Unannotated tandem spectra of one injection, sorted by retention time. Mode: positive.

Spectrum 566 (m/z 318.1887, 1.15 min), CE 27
TOP, 60-100% | 256.2618
MID, 5-25% | 300.2877, 88.0753
LOW, 0-5% | 102.0909, 113.0592

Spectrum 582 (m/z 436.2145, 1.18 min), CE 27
TOP, 60-100% | 436.2146, 376.2567
HIGH, 25-60% | 185.0700, 200.0390, 409.2840, 310.9193
MID, 5-25% | 290.8126, 417.7395, 382.8568, 202.9714, 198.1090, 195.8273

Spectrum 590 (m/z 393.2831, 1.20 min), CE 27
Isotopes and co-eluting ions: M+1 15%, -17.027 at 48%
TOP, 60-100% | 376.2567

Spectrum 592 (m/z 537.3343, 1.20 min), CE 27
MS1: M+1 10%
TOP, 60-100% | 184.0721
MID, 5-25% | 185.0755, 104.1064, 519.3241
LOW, 0-5% | 537.3347, 469.2614, 86.0960, 105.1099, 501.3136

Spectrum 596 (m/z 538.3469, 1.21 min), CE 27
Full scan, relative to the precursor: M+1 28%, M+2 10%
TOP, 60-100% | 184.0720
MID, 5-25% | 520.3358
LOW, 0-5% | 104.1064, 185.0755, 186.0762, 86.0959, 538.3427, 502.3255

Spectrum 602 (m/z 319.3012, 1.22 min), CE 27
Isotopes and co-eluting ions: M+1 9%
TOP, 60-100% | 319.3013
HIGH, 25-60% | 257.2650
MID, 5-25% | 256.2617
LOW, 0-5% | 301.2910, 88.0752, 102.0907, 103.0748, 85.1007, 103.0941, 89.0784

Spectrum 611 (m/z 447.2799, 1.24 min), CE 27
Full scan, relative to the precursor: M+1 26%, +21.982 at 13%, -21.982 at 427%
TOP, 60-100% | 447.2795
MID, 5-25% | 430.2531, 300.2275, 169.0572
LOW, 0-5% | 152.0308, 429.2690, 151.0467, 319.2220, 402.2587, 361.0227, 123.0520, 301.2119, 335.2165

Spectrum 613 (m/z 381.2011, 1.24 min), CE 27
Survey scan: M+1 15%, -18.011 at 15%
TOP, 60-100% | 323.2435, 130.0489, 142.0254, 147.0753
HIGH, 25-60% | 240.2303, 363.2121, 381.2051, 173.1950, 129.0647, 317.0234, 121.1000, 292.8509, 122.0325, 186.8599, 150.0645, 98.9409

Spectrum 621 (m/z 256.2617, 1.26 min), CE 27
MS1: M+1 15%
TOP, 60-100% | 256.2616
LOW, 0-5% | 88.0752, 102.0907

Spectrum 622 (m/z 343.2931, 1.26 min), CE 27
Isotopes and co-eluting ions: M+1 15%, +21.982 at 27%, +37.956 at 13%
TOP, 60-100% | 240.2303
LOW, 0-5% | 183.1730

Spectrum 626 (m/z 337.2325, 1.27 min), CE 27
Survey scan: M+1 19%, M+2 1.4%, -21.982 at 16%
TOP, 60-100% | 337.2325
LOW, 0-5% | 337.2807, 337.1844

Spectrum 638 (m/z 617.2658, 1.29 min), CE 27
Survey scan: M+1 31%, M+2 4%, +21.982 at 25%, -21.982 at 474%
TOP, 60-100% | 283.0168
HIGH, 25-60% | 335.2555
MID, 5-25% | 617.2646
LOW, 0-5% | 265.0065, 437.2030, 230.2464, 231.2495, 203.0511, 95.0849, 176.9915, 109.1006

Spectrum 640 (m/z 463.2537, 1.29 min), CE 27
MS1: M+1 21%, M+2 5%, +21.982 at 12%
TOP, 60-100% | 463.2534, 360.0260
HIGH, 25-60% | 359.0256
MID, 5-25% | 430.0862, 342.0155, 167.0543, 91.0568, 149.0438, 360.2184
LOW, 0-5% | 341.0155, 378.2284, 225.0412, 168.0539, 343.9946, 402.2281, 359.0017, 226.0421, 446.1177, 150.0433, 324.9829, 266.1023, 231.2910, 214.8299, 337.8084, 337.7718, 209.0012, 445.8618, 162.1262

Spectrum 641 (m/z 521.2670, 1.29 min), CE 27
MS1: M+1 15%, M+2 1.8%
TOP, 60-100% | 336.2589
MID, 5-25% | 335.2556
LOW, 0-5% | 95.0850, 81.0694, 109.1005, 121.1006, 107.0848, 349.2538, 262.2228, 96.0883, 93.0694, 88.0388, 135.1155, 206.0535, 123.1158, 110.1037, 134.1035, 184.0718, 82.0726, 122.1035

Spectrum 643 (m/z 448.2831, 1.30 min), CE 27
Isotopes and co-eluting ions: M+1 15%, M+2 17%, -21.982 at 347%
TOP, 60-100% | 448.2830
MID, 5-25% | 431.2567, 301.2307
LOW, 0-5% | 169.0573, 430.2723, 403.2618, 151.0466, 152.0306, 320.2250, 300.2275, 170.0601, 123.0517, 362.0238, 319.2217, 153.0338, 336.2198

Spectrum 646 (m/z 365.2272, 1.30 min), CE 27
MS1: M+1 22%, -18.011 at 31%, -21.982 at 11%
TOP, 60-100% | 365.2272
MID, 5-25% | 307.2697, 262.2120, 126.0518
LOW, 0-5% | 239.1235, 235.1286, 240.2307, 347.2165, 291.1930, 265.1390, 209.1138, 193.1209, 273.1836, 270.2165, 251.1249, 137.9541, 124.1055, 145.8880, 114.8904

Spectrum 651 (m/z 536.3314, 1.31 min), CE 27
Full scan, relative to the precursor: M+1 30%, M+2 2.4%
TOP, 60-100% | 184.0720
MID, 5-25% | 104.1064, 536.3310
LOW, 0-5% | 518.3204, 86.0960

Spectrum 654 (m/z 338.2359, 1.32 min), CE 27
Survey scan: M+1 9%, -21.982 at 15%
TOP, 60-100% | 338.2359
LOW, 0-5% | 320.2561, 222.1840

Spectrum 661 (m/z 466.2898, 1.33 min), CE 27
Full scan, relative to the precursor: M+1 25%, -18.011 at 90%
TOP, 60-100% | 184.0721
LOW, 0-5% | 86.0960, 104.1063, 448.2789, 466.2903

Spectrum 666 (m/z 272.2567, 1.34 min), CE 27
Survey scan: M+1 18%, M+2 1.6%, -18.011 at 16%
TOP, 60-100% | 254.2460
MID, 5-25% | 272.2565, 100.0752
LOW, 0-5% | 86.0596, 118.0856, 212.2358

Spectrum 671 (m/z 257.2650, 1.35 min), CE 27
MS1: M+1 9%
TOP, 60-100% | 257.2651
LOW, 0-5% | 88.0752, 145.1001, 81.0692, 199.9617

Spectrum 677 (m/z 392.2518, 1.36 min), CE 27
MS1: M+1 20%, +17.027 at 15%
TOP, 60-100% | 308.1945
HIGH, 25-60% | 374.2410
MID, 5-25% | 392.2513, 207.1114, 224.1379
LOW, 0-5% | 113.0590, 241.1418, 290.1838, 187.1317, 374.2206

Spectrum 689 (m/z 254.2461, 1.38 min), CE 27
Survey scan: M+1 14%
TOP, 60-100% | 254.2460
MID, 5-25% | 100.0751, 86.0597

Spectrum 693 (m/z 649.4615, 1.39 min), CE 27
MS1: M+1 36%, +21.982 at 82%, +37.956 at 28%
TOP, 60-100% | 337.2325
HIGH, 25-60% | 335.2169
LOW, 0-5% | 336.2202

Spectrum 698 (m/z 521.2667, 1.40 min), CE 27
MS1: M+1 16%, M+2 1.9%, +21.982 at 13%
TOP, 60-100% | 336.2589
MID, 5-25% | 335.2555
LOW, 0-5% | 95.0850, 88.0388, 106.0492, 81.0694, 262.2227, 521.2699, 206.0537, 349.2537, 109.1006, 93.0695, 96.0883, 184.0721, 107.0847, 121.1002, 173.0195, 123.1157, 155.0093, 261.2191, 147.1157, 82.0725, 135.1158, 133.0999, 122.1034, 244.2119, 149.1312, 89.0420

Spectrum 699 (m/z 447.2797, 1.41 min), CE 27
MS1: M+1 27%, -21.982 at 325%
TOP, 60-100% | 447.2796
MID, 5-25% | 430.2531, 300.2277, 169.0572
LOW, 0-5% | 152.0308, 151.0468, 402.2586, 319.2220, 429.2693, 361.0219, 335.2161, 123.0523, 301.2113, 91.0566, 360.0269, 167.0542

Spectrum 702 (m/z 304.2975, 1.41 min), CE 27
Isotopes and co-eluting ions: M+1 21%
TOP, 60-100% | 304.2977
HIGH, 25-60% | 212.2358, 91.0537
LOW, 0-5% | 122.0804

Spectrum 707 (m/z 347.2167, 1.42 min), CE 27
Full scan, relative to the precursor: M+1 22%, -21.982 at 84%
TOP, 60-100% | 347.2166
LOW, 0-5% | 95.0848, 223.7943, 141.0852

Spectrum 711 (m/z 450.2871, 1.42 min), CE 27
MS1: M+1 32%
TOP, 60-100% | 450.2872
MID, 5-25% | 309.2406
LOW, 0-5% | 432.3170, 148.8467, 148.8365, 148.8276, 337.2324, 432.2873, 148.8575

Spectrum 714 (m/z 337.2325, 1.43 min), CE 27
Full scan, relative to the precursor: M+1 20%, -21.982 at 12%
TOP, 60-100% | 337.2324
LOW, 0-5% | 337.2808, 337.1844, 337.1942

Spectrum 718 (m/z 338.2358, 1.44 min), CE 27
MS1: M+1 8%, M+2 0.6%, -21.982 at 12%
TOP, 60-100% | 338.2360
LOW, 0-5% | 320.2560

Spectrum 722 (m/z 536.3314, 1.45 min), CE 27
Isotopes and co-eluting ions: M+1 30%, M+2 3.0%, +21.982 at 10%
TOP, 60-100% | 184.0720
MID, 5-25% | 104.1064, 536.3304
LOW, 0-5% | 518.3206, 200.0392, 86.0960, 258.1082

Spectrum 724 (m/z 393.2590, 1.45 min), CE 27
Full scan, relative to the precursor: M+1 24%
TOP, 60-100% | 393.2581
MID, 5-25% | 309.1980, 375.2445, 376.2568
LOW, 0-5% | 308.1947, 207.1115, 208.1147

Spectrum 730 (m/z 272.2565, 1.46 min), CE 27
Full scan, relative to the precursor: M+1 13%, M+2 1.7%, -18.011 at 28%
TOP, 60-100% | 254.2460
MID, 5-25% | 272.2564, 100.0751
LOW, 0-5% | 86.0596, 212.2359, 224.2359, 88.0751, 118.0855

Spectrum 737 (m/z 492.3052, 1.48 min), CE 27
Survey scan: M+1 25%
TOP, 60-100% | 184.0721
LOW, 0-5% | 86.0960, 474.2945, 492.3038

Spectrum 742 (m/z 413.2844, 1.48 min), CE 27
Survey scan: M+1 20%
TOP, 60-100% | 413.2843
LOW, 0-5% | 279.1922, 355.1829, 408.3869, 408.4194, 119.1551, 76.9804, 297.0717, 263.1617

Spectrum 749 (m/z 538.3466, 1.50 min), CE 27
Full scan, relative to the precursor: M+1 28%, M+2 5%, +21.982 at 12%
TOP, 60-100% | 184.0720
LOW, 0-5% | 538.3464, 104.1064, 520.3361, 86.0959

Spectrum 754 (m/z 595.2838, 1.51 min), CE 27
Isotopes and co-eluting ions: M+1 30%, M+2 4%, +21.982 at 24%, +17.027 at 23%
TOP, 60-100% | 335.2556
MID, 5-25% | 261.2192, 95.0851, 155.0093
LOW, 0-5% | 81.0694, 135.1160, 107.0849, 109.1006, 121.1005, 133.1005, 243.2085, 93.0691, 119.0846, 149.1313, 123.1157, 147.1157, 173.1311, 161.1308, 159.1158, 261.0350, 163.1468, 317.2451, 145.1001, 105.0691, 335.0706, 187.1466, 98.9834, 131.0844

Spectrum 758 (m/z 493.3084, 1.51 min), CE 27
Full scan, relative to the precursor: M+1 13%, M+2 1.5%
TOP, 60-100% | 184.0721
HIGH, 25-60% | 185.0756
LOW, 0-5% | 493.3085, 475.2985, 357.1984, 86.0960, 104.1065

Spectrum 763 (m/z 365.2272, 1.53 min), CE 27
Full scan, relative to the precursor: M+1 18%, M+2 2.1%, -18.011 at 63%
TOP, 60-100% | 365.2265
MID, 5-25% | 239.1237
LOW, 0-5% | 209.1128, 265.1380, 235.1284, 307.2686, 237.1090, 219.1832, 120.9335, 169.0565, 125.0945, 228.1903, 108.0449, 221.0467, 162.1242, 213.0951

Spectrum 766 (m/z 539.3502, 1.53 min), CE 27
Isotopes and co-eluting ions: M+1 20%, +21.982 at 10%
TOP, 60-100% | 184.0720
MID, 5-25% | 185.0756, 539.3500
LOW, 0-5% | 521.3405, 104.1064, 471.2771, 86.0958

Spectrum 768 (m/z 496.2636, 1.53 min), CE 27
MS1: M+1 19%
TOP, 60-100% | 311.2557
MID, 5-25% | 355.2816, 337.2713
LOW, 0-5% | 237.2194, 121.1004, 135.1159, 97.1006, 83.0851, 81.0695, 360.2175, 109.1007, 88.0389, 95.0849, 263.2349, 324.2511, 149.1314, 155.0092, 123.1159, 219.2093, 137.1313, 111.1163, 184.0718, 106.0491

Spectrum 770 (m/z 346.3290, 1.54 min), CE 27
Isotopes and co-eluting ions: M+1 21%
TOP, 60-100% | 346.3291
HIGH, 25-60% | 284.2927
LOW, 0-5% | 328.3187, 88.0752, 102.0908

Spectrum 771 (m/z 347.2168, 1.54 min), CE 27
TOP, 60-100% | 285.2961
MID, 5-25% | 347.2167, 284.2928, 329.3222
LOW, 0-5% | 88.0752, 102.0908

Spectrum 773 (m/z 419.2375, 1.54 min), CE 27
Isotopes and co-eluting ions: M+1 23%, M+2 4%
TOP, 60-100% | 419.2373
LOW, 0-5% | 163.1104, 359.2145, 77.0783, 118.0777, 386.9458, 124.9795

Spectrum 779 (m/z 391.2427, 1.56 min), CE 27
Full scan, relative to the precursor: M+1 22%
TOP, 60-100% | 391.2428
LOW, 0-5% | 317.2061, 285.2962, 329.3231

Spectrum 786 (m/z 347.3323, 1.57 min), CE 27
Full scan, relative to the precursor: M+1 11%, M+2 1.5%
TOP, 60-100% | 347.3324
HIGH, 25-60% | 285.2961
LOW, 0-5% | 284.2928, 329.3221, 88.0752, 102.0908

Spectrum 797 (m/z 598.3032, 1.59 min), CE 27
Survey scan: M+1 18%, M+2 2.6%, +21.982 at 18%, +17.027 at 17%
TOP, 60-100% | 338.2745
HIGH, 25-60% | 337.2712
LOW, 0-5% | 95.0850, 81.0694, 264.2384, 109.1005, 155.0093, 83.0850, 123.1161, 97.1007, 121.1005, 96.0883, 107.0849, 246.2274, 110.1040, 263.2349

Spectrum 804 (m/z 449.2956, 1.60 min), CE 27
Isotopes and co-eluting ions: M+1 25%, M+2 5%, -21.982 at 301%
TOP, 60-100% | 449.2953
MID, 5-25% | 432.2690, 302.2432
LOW, 0-5% | 169.0572, 152.0308, 151.0467, 404.2739, 321.2377, 431.2847, 123.0522

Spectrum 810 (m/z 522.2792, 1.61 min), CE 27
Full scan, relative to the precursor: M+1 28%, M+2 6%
TOP, 60-100% | 337.2714
LOW, 0-5% | 95.0851, 81.0695, 350.2667, 263.2351, 109.1006, 123.1161, 88.0389, 83.0851, 97.1007, 121.1005, 161.1315

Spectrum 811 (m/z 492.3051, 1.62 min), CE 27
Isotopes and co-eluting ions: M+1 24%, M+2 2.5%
TOP, 60-100% | 184.0720
MID, 5-25% | 104.1064
LOW, 0-5% | 492.3045, 474.2943, 86.0960

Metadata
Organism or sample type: Helicoverpa armigera
Instrument: Thermo Fusion Tribrid Orbitrap
Material: whole larvae
Medium: artificial diet
Treatment: artificial diet (control)
Method: positive mode
Time: early response (0.5-6 h)
Sample: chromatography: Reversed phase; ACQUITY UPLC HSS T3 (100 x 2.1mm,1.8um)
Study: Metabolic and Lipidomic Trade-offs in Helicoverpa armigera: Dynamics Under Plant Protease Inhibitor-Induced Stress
